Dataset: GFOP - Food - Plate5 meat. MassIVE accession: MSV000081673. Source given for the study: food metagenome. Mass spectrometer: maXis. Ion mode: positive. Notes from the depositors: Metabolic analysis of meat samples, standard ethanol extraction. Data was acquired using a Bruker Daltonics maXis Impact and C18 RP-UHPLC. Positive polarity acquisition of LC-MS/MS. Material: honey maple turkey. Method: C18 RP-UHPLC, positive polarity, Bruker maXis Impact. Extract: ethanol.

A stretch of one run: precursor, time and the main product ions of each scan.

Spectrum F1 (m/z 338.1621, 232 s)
149.0119[98]
175.0026[89]
331.1706[100]
335.6513[91]

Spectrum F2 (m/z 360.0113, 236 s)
87.0468[22]
99.0445[49]
133.0851[38]
145.0177[25]
148.0583[20]
161.0645[29]
183.0734[26]
189.0435[22]
207.0526[41]
233.0720[25]
238.0998[26]
251.0814[45]
260.1076[21]
261.1294[42]
277.0964[25]
287.1495[24]
303.1368[34]
305.1552[30]
321.1210[20]
331.1755[36]
335.1544[22]
335.6596[28]
347.1715[52]
348.1779[20]
349.1850[24]
357.1661[80]
357.6690[100]
358.1654[38]

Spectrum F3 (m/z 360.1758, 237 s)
161.0631[30]
251.0804[28]
303.1451[24]
305.1557[22]
331.1719[31]
335.1538[21]
335.6502[25]
357.6677[66]
358.1693[22]
360.1718[100]

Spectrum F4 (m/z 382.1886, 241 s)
87.0471[8]
89.0597[19]
95.0485[8]
99.0414[7]
111.0461[10]
133.0818[8]
207.0522[10]
209.0287[8]
233.0743[12]
251.0826[8]
287.1466[10]
303.1396[19]
305.1574[12]
331.1755[12]
347.1673[12]
349.1814[16]
375.1972[12]
379.1816[11]
379.6826[13]
380.1869[10]
382.1873[100]

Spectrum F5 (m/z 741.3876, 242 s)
133.0884[2]
741.3885[100]

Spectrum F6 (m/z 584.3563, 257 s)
87.0457[14]
89.0605[80]
111.0434[15]
113.0620[10]
133.0849[100]
137.0609[9]
155.0689[15]
173.0770[11]
177.1099[28]
195.1225[14]
199.0946[20]
217.1045[41]
239.1499[15]
243.1220[31]
261.1325[38]
283.1688[9]
287.1475[21]
305.1579[32]
331.1749[16]
349.1836[39]
393.2108[61]
437.2334[43]
438.2360[15]
481.2633[41]
503.2444[9]
525.2877[13]
547.2679[12]
565.2899[11]

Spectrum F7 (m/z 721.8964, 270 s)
87.0452[6]
89.0607[30]
95.0501[6]
111.0427[10]
131.0691[7]
133.0856[71]
137.0584[6]
155.0719[13]
177.1121[23]
217.1066[6]
243.1208[7]
261.1317[6]
283.1723[7]
305.1560[6]
331.1760[8]
349.1834[6]
375.2003[8]
393.2088[8]
437.2371[12]
438.2404[6]
481.2661[15]
525.2913[13]
569.3209[9]
718.3818[32]
718.8846[36]
719.3871[14]
719.8922[7]
721.8913[100]

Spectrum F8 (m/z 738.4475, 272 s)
87.0441[11]
89.0610[39]
133.0857[100]
155.0683[14]
175.0976[15]
177.1119[41]
221.1342[7]
239.1516[14]
243.1237[10]
261.1300[11]
283.1730[14]
287.1496[10]
305.1548[13]
327.2021[9]
331.1765[11]
349.1841[14]
375.2027[10]
393.2092[19]
415.2533[12]
419.2208[8]
437.2358[27]
481.2614[29]
503.3088[7]
525.2847[27]
526.2894[7]
569.3083[16]
613.3361[9]
644.0098[11]

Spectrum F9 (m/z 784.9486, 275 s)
87.0457[11]
89.0599[30]
133.0858[100]
134.0884[6]
144.0774[6]
175.0950[6]
177.1126[30]
199.0903[7]
201.1105[7]
221.1393[5]
239.1543[5]
243.1262[8]
261.1283[9]
283.1747[6]
287.1479[8]
331.1737[10]
349.1797[12]
371.2426[7]
375.2014[11]
393.2211[5]
437.2350[9]
463.2539[6]
481.2628[8]
525.2817[9]
551.3072[5]
569.3184[10]
613.3411[5]
644.0087[7]

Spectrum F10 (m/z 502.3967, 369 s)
115.0897[1]
118.0859[13]
144.1014[3]
158.0931[2]
186.1239[14]
187.1124[1]
326.2679[5]
327.2767[2]
368.2455[1]
368.2896[10]
369.2952[4]
385.3171[100]
386.2559[1]
386.3231[22]
387.3283[4]

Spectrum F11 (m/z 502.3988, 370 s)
118.0871[19]
119.0819[2]
144.1014[6]
158.0937[2]
186.1237[22]
200.2009[2]
326.2693[11]
368.2914[10]
369.2906[3]
385.3157[100]
386.3222[37]
387.3231[2]

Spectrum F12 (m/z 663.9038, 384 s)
133.0867[4]
155.1373[3]
199.1685[34]
200.1739[5]
540.0109[6]
558.0149[2]
622.0278[100]
623.0317[10]

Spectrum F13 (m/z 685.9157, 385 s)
89.0616[4]
133.0869[12]
155.1407[7]
177.1147[5]
184.0768[6]
199.1691[100]
200.1720[13]
239.1509[5]
287.1373[5]
437.2293[5]
443.0656[5]
481.2546[4]
622.0239[11]

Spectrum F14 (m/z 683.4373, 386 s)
89.0589[5]
133.0859[19]
155.1426[12]
199.1691[100]
200.1712[13]
397.1605[6]
415.1659[8]
481.2629[6]
611.2538[5]
622.0309[10]
680.4670[9]

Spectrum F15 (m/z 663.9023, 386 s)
133.0836[6]
155.1437[4]
177.1137[3]
199.0924[3]
199.1687[56]
200.1727[6]
337.2791[3]
540.0081[5]
621.5413[3]
622.0277[100]
623.0288[16]

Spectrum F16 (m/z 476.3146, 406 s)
81.0691[2]
95.0842[4]
98.9847[2]
107.0832[2]
109.1021[2]
121.1015[2]
123.1180[1]
133.1002[3]
135.1165[2]
147.1097[2]
149.1325[1]
155.0087[2]
173.0204[2]
175.1456[1]
177.1657[2]
184.0718[1]
198.0528[2]
199.1669[8]
216.0630[4]
245.2306[2]
263.2355[3]
306.2779[17]
307.2825[2]
319.2641[2]
337.2739[100]
338.2787[23]
339.2826[2]
473.1981[2]

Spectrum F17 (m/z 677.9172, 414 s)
89.0603[8]
95.0489[1]
109.1017[2]
113.0599[2]
133.0859[18]
155.0704[3]
177.1115[5]
183.1711[4]
199.0975[2]
227.2006[100]
228.2027[15]
229.2093[3]
239.1494[2]
243.1229[4]
261.1306[2]
287.1523[4]
305.1570[3]
327.1995[2]
331.1732[3]
349.1821[3]
375.2009[2]
393.2119[4]
399.2664[2]
437.2397[2]
443.3062[2]
481.2545[2]
525.2837[1]
569.3062[1]

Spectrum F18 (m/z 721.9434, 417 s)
85.1042[2]
87.0450[2]
89.0597[6]
131.0684[1]
133.0854[15]
137.0594[2]
155.0676[2]
177.1127[7]
178.1149[1]
183.1733[4]
199.0950[1]
219.1203[1]
227.2003[100]
228.2042[16]
239.1469[2]
261.1277[2]
287.1488[2]
305.1552[2]
331.1761[3]
332.1797[1]
349.1845[2]
375.2012[2]
393.2120[2]
419.2284[2]
437.2382[3]
481.2615[2]
525.2887[2]
531.3440[1]

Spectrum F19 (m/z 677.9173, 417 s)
87.0457[1]
89.0597[7]
95.0864[1]
109.0989[1]
111.0408[1]
133.0853[17]
134.0903[1]
155.0714[2]
175.0962[1]
177.1123[6]
183.1714[3]
199.0947[2]
221.1383[2]
227.2003[100]
228.2045[15]
239.1497[1]
243.1199[2]
261.1316[2]
287.1484[2]
331.1722[2]
349.1810[2]
375.2012[2]
393.2114[4]
419.2284[2]
437.2347[4]
443.2998[2]
481.2571[2]
525.2912[2]

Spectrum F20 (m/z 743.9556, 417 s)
87.0441[2]
89.0602[6]
111.0433[2]
131.0692[1]
133.0857[15]
137.0606[2]
177.1104[7]
183.1739[3]
184.0733[7]
199.0939[2]
221.1393[1]
227.2003[100]
228.2034[15]
229.2063[1]
239.1505[2]
243.1198[1]
261.1274[1]
287.1449[2]
331.1785[3]
349.1839[1]
375.2009[3]
393.2081[3]
419.2258[2]
437.2345[3]
481.2621[4]
603.5334[5]
604.5405[2]
605.5526[1]

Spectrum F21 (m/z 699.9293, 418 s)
89.0606[5]
95.0868[2]
109.0994[2]
111.0429[2]
133.0848[11]
137.0601[1]
155.0701[1]
175.0985[1]
177.1115[5]
183.1730[3]
199.0949[2]
217.1015[1]
221.1355[2]
227.2006[100]
228.2034[15]
239.1440[1]
243.1230[2]
287.1466[4]
305.1564[2]
331.1755[2]
349.1815[1]
375.2031[2]
393.2081[1]
419.2306[1]
437.2372[2]
463.2508[1]
481.2589[2]
575.3787[1]

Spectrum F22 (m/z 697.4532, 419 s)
87.0457[1]
89.0606[4]
111.0445[2]
133.0855[11]
137.0595[2]
155.0694[1]
177.1124[5]
183.1756[4]
199.0942[1]
227.2003[100]
228.2034[14]
229.2092[2]
239.1482[2]
243.1221[4]
261.1334[1]
283.1796[2]
287.1466[2]
305.1560[2]
327.2007[2]
331.1799[3]
335.2576[1]
349.1790[2]
375.2071[1]
393.2108[3]
437.2379[2]
463.2526[1]
481.2632[2]
531.3474[1]

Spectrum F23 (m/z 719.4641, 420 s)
87.0449[1]
89.0593[5]
99.0445[2]
104.1087[1]
133.0855[12]
134.0891[1]
137.0583[2]
155.0730[1]
175.0956[2]
177.1139[5]
183.1730[5]
184.0731[2]
199.0949[1]
227.2004[100]
228.2029[14]
239.1475[1]
243.1237[2]
261.1339[1]
283.1746[2]
287.1512[3]
327.1985[2]
331.1723[2]
349.1819[2]
375.2032[2]
393.2115[2]
437.2414[2]
619.4031[1]
663.4301[2]

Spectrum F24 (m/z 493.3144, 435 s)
110.0722[6]
111.0410[3]
156.0771[5]
184.0714[6]
227.2010[40]
254.2577[3]
337.2087[4]
493.3144[100]

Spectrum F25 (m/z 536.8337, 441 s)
87.0435[1]
89.0602[3]
99.0437[1]
109.1001[1]
133.0866[5]
155.0700[2]
173.0812[1]
177.1131[2]
183.1744[2]
227.2006[100]
228.2043[15]
229.2068[2]
391.1977[1]
393.2072[1]
435.2230[2]
479.2485[2]
523.2752[1]
531.3494[1]

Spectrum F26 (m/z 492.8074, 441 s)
87.0433[1]
89.0587[3]
99.0447[2]
109.1005[2]
111.0443[2]
133.0849[4]
155.0695[2]
174.0753[1]
183.1747[2]
227.1452[1]
227.2003[100]
228.2041[18]
229.2044[2]
277.0964[1]
331.1740[1]
347.1633[1]
391.1940[3]
485.3112[1]
487.3241[1]

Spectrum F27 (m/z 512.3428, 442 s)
85.1023[1]
87.0443[2]
89.0598[4]
95.0860[3]
99.0436[4]
109.1020[2]
111.0455[2]
121.0998[1]
123.1188[1]
133.0856[6]
144.0787[2]
155.0705[1]
173.0830[1]
177.1138[2]
184.0715[3]
227.2002[100]
228.2032[11]
229.2069[2]
261.1331[1]
303.1384[2]
347.1771[1]
349.1819[2]
367.2826[2]
368.2875[10]
369.2904[4]
391.1960[4]
435.2207[2]
479.2552[1]

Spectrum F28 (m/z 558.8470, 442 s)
95.0859[3]
111.0445[5]
177.1114[6]
227.1998[100]
228.2047[16]
255.2249[5]
305.1731[4]
393.2131[4]

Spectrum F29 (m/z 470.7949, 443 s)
69.0355[2]
87.0453[2]
89.0603[4]
99.0435[3]
109.0996[4]
123.1167[2]
129.0572[2]
133.0855[3]
155.0708[3]
174.0739[3]
182.0714[2]
183.1774[3]
216.0819[4]
227.2004[100]
228.2039[21]
238.0983[3]
251.0793[5]
277.1126[2]
282.1243[2]
391.1899[3]

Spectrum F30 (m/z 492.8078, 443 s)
87.0454[3]
133.0874[7]
184.0763[5]
227.2003[100]
228.2028[21]
321.1111[3]
337.2035[4]
339.2202[3]
478.3294[5]

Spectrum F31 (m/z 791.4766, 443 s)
184.0732[7]
185.0760[1]
227.1999[7]
228.2040[6]
229.2069[1]
603.5345[1]
604.5370[1]
791.4762[100]

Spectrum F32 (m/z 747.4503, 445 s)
95.0847[1]
133.0863[1]
184.0738[19]
185.0793[1]
227.2021[5]
228.2031[2]
229.2090[1]
255.2327[1]
263.2379[1]
306.2779[1]
337.2752[1]
361.2719[2]
603.5360[13]
604.5383[7]
605.5505[4]
606.5398[1]
744.5918[1]
747.4504[100]

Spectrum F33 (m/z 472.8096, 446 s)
133.0844[4]
177.1103[4]
227.2007[100]
228.2039[14]
470.2589[3]

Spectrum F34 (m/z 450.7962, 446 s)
87.0428[5]
89.0599[4]
133.0837[5]
174.0724[4]
175.0920[4]
196.0801[5]
227.2008[100]
228.2048[18]
280.2979[5]

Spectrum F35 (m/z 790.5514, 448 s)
89.0595[3]
133.0860[17]
137.1324[1]
177.1115[5]
184.0733[86]
185.0761[6]
186.0754[1]
227.2007[100]
228.2032[20]
229.2003[2]
255.2326[12]
256.2310[2]
271.2276[3]
327.1990[2]
341.3066[2]
359.2760[2]
603.5351[18]
604.5399[8]
605.5485[2]
729.4830[1]
730.4882[1]
760.4470[4]
760.9462[3]
761.4554[2]
773.5273[3]
787.6030[3]
790.5481[7]

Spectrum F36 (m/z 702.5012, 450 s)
89.0600[12]
133.0835[19]
184.0704[34]
227.2003[100]
228.2050[37]
255.2322[39]
335.2639[9]
336.2588[9]
383.2048[9]
384.2031[7]
553.2697[7]
672.3902[11]
672.9002[9]

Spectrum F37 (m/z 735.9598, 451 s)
89.0605[4]
133.0860[16]
155.0706[2]
177.1116[7]
181.0879[2]
184.0739[17]
211.2045[3]
239.1468[2]
243.1214[2]
255.2314[100]
256.2351[19]
257.2354[3]
287.1494[3]
305.1560[3]
331.1741[3]
349.1801[2]
359.2556[2]
375.2006[2]
393.2068[3]
644.0113[2]
694.4182[1]

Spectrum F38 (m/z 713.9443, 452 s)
87.0441[4]
89.0615[5]
95.0854[2]
111.0423[2]
131.0684[2]
133.0853[9]
134.0880[2]
137.0578[3]
144.0772[2]
177.1121[6]
184.0706[5]
199.0922[2]
211.2048[3]
243.1237[2]
255.2313[100]
256.2336[13]
257.2411[2]
331.1754[3]
349.1874[3]
375.1996[3]
419.2278[3]
437.2325[4]
515.3546[2]
573.4852[2]
577.5157[2]

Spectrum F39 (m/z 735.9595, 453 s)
89.0612[5]
133.0851[10]
171.1341[2]
177.1119[6]
184.0723[38]
185.0764[2]
211.2124[3]
255.2320[100]
256.2346[17]
257.2359[3]
261.1266[5]
283.1720[2]
287.1500[4]
288.1543[3]
305.1617[2]
331.1730[3]
337.1064[2]
359.2561[2]
375.2025[2]
393.2122[2]
437.2343[2]
481.2639[2]
647.4209[2]

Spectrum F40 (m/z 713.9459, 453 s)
87.0450[5]
89.0607[5]
109.1013[2]
133.0863[11]
139.0723[2]
177.1106[5]
184.0729[4]
199.0967[2]
211.2041[5]
217.1021[2]
255.2317[100]
256.2356[19]
287.1514[2]
393.2086[3]
437.2399[4]

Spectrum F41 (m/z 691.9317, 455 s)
133.0852[16]
177.1123[5]
184.0717[57]
185.0762[4]
211.2073[4]
243.1220[5]
255.2318[100]
256.2346[15]
257.2421[3]
287.1493[3]
526.2913[3]

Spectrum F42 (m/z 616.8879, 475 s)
89.0598[8]
99.0456[4]
133.0838[11]
177.1086[4]
184.0692[4]
206.9698[3]
245.9347[4]
255.2309[100]
256.2351[21]
283.2597[8]
287.9484[5]
289.9373[5]
331.9522[13]
333.9451[5]
351.9640[9]
353.9589[4]
373.9627[7]
393.2094[4]
393.9714[18]
395.9726[7]
413.9741[13]
415.9738[12]
455.9897[15]
475.9924[21]
477.9914[27]
540.0054[78]
558.0153[32]
614.5229[8]

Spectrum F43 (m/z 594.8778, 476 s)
85.1023[2]
89.0602[4]
99.0445[2]
133.0855[6]
155.0707[2]
175.0951[2]
177.1076[3]
211.2055[2]
255.1598[2]
255.2317[100]
256.2350[18]
283.2648[4]
347.1671[2]
349.1824[2]
435.2160[2]
437.2297[2]
479.2484[3]
523.2761[3]
574.5168[2]
592.5410[7]

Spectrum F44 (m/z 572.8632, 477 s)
87.0444[2]
89.0608[3]
99.0448[2]
111.0449[3]
131.0710[2]
133.0843[6]
155.0661[1]
177.1116[2]
184.0756[2]
255.2319[100]
256.2354[18]
257.2358[2]
283.2667[1]
375.2031[2]
391.2007[3]
435.2232[1]
479.2462[2]
559.3861[2]
567.3011[2]

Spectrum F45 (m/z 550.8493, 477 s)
87.0445[2]
89.0589[4]
99.0437[2]
111.0445[2]
129.0538[1]
131.0706[1]
133.0867[4]
155.0691[2]
177.1113[3]
184.0725[1]
211.2062[1]
255.2314[100]
256.2347[17]
331.1734[2]
349.1840[2]
391.1955[2]
435.2190[2]
437.2332[1]
479.2424[2]
523.2767[1]

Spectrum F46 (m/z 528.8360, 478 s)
89.0604[5]
95.0858[2]
99.0415[2]
111.0396[1]
111.1165[1]
123.1178[1]
133.0862[4]
155.0724[2]
211.2037[2]
238.0900[1]
255.2319[100]
256.1806[1]
256.2353[23]
257.2335[2]
357.2334[1]
391.1939[3]
414.2038[1]
435.2239[2]
479.2484[2]
481.2611[1]

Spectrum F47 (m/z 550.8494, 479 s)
89.0602[5]
133.0842[4]
177.1138[4]
211.2088[3]
255.2313[100]
256.2356[15]
257.2390[3]
283.2632[3]

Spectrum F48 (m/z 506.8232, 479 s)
89.0615[2]
99.0425[3]
109.1015[2]
111.0440[2]
133.0855[5]
137.0616[1]
166.0889[1]
177.1129[1]
211.2058[2]
238.0955[1]
255.2322[100]
256.2352[18]
257.2394[3]
347.1624[1]
349.1820[1]
391.1922[2]

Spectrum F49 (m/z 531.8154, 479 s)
95.0839[3]
255.2324[91]
256.2356[20]
257.2442[4]
347.1681[4]
391.2011[4]
414.7018[3]
528.8064[6]
529.3068[7]
531.8156[100]

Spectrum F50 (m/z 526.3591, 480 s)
89.0594[5]
99.0429[3]
177.1119[3]
255.2307[100]
256.2335[17]
261.1336[3]
304.1366[3]
478.3347[4]

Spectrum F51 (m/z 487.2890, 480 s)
89.0581[3]
95.0900[2]
99.0439[3]
133.0846[2]
153.0485[2]
177.1111[2]
216.0834[2]
238.0951[4]
251.0802[2]
255.2321[83]
256.2351[15]
337.2049[2]
338.2123[2]
347.1686[3]
357.2301[2]
370.1715[2]
391.1951[3]
417.2115[2]
478.3315[3]
484.2777[9]
484.7852[6]
485.2799[4]
487.2881[100]
